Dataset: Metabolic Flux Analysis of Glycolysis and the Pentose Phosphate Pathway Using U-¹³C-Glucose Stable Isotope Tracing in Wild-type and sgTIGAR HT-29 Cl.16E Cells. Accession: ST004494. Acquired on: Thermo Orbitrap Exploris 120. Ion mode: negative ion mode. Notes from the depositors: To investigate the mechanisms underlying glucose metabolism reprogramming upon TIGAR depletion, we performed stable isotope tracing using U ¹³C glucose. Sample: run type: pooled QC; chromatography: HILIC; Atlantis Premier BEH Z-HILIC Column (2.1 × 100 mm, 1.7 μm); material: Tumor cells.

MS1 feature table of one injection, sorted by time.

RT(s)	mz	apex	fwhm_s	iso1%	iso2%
84	248.079	4.9e5	5	18	14
84	306.058	4.4e5	5	12	-
84	200.056	3.8e5	3	11	-
84	101.061	2.2e5	1	-	-
85	116.929	9.5e5	20	-	-
85	279.039	4.4e5	5	14	35
85	112.052	3.4e5	10	-	-
86	101.061	2.5e5	2	-	-
87	87.045	2.0e5	2	-	-
88	112.052	1.1e6	5	4	-
88	192.067	3.6e5	4	-	-
88	305.023	3.1e5	61	-	-
89	143.991	3.9e5	5	-	-
89	121.030	9.8e5	5	-	-
89	83.025	6.8e5	1	5	-
89	223.020	2.1e5	61	9	-
89	190.037	2.3e5	8	-	-
89	110.976	2.3e5	3	-	-
91	192.067	3.5e5	2	-	-
91	195.087	3.4e5	1	-	-
91	119.947	2.0e5	1	-	-
92	201.025	2.6e5	2	-	-
92	112.986	3.4e5	16	-	-
92	387.026	1.8e5	60	-	-
92	192.067	3.2e5	2	16	-
93	195.087	9.4e5	4	8	-
93	234.992	4.5e5	4	6	-
93	135.066	2.1e5	3	-	-
93	143.991	4.4e5	4	-	-
93	85.004	3.8e5	17	-	-
93	209.046	2.9e5	4	13	-
95	120.032	1.8e5	9	-	-
95	101.061	8.2e5	11	6	-
95	217.878	7.1e5	2	-	-
95	231.944	1.1e6	1	-	-
95	171.885	1.1e6	1	-	-
95	106.918	1.2e6	1	-	-
95	917.968	3.4e5	4	-	-
95	208.119	2.1e5	5	-	-
96	502.850	7.9e5	4	-	-
96	663.035	3.3e5	3	-	-
96	562.084	2.8e5	4	-	-
96	565.837	1.9e5	3	-	-
96	246.892	1.9e5	4	-	-
96	231.944	1.8e6	2	-	-
96	168.989	1.1e6	1	-	-
96	200.909	6.4e5	3	-	-
96	213.917	3.9e5	4	-	-
96	901.994	3.9e5	4	-	-
96	688.779	3.6e5	4	-	-
96	401.899	1.8e6	4	-	-
96	195.906	5.3e5	4	-	-
96	817.017	5.3e5	4	-	-
96	115.921	3.4e5	3	-	-
96	773.757	2.9e5	4	-	-
96	1002.945	2.5e5	2	-	-
96	120.032	2.3e5	18	-	-
97	106.918	1.6e6	2	-	-
97	197.906	1.2e6	3	17	59
97	587.828	9.4e5	4	-	-
97	672.805	7.5e5	4	-	-
97	241.899	6.9e5	4	-	-
97	647.061	6.6e5	4	-	-
97	741.809	6.2e5	4	-	-
97	203.087	5.8e5	3	-	-
97	247.898	4.2e5	3	-	-
97	842.761	4.1e5	4	-	-
97	832.991	3.5e5	3	-	-
97	858.734	2.7e5	3	-	-
97	603.802	2.5e5	4	-	-
97	518.824	1.9e5	4	-	-
97	486.876	1.5e6	4	-	-
97	161.914	1.2e6	3	-	-
97	202.079	1.1e6	4	17	-
97	240.902	8.6e5	3	-	-
97	732.039	6.2e5	4	16	-
97	826.787	3.9e5	4	-	-
97	748.013	3.7e5	4	-	-
97	210.946	3.3e5	2	-	-
97	168.989	1.2e6	2	-	-
97	417.873	5.9e5	4	-	-
97	134.895	2.8e5	5	-	-
97	927.738	2.7e5	4	-	-
97	571.854	1.3e6	4	-	-
97	656.832	9.4e5	4	-	-
97	316.921	8.7e5	4	-	-
97	757.783	6.1e5	4	-	-
97	73.030	3.3e5	7	-	-
98	986.971	1.9e5	4	-	-
98	911.764	2.0e5	4	-	-
98	153.067	5.8e5	1	-	-
99	335.976	1.3e6	2	7	-
99	217.878	7.0e5	2	-	-
99	238.045	5.1e5	1	-	-
99	173.882	3.1e5	2	-	-
99	125.892	2.6e5	2	-	-
99	219.875	2.4e5	2	-	-
99	308.957	4.2e5	1	-	-
99	281.938	2.3e5	2	-	-
100	168.989	1.0e6	14	-	-
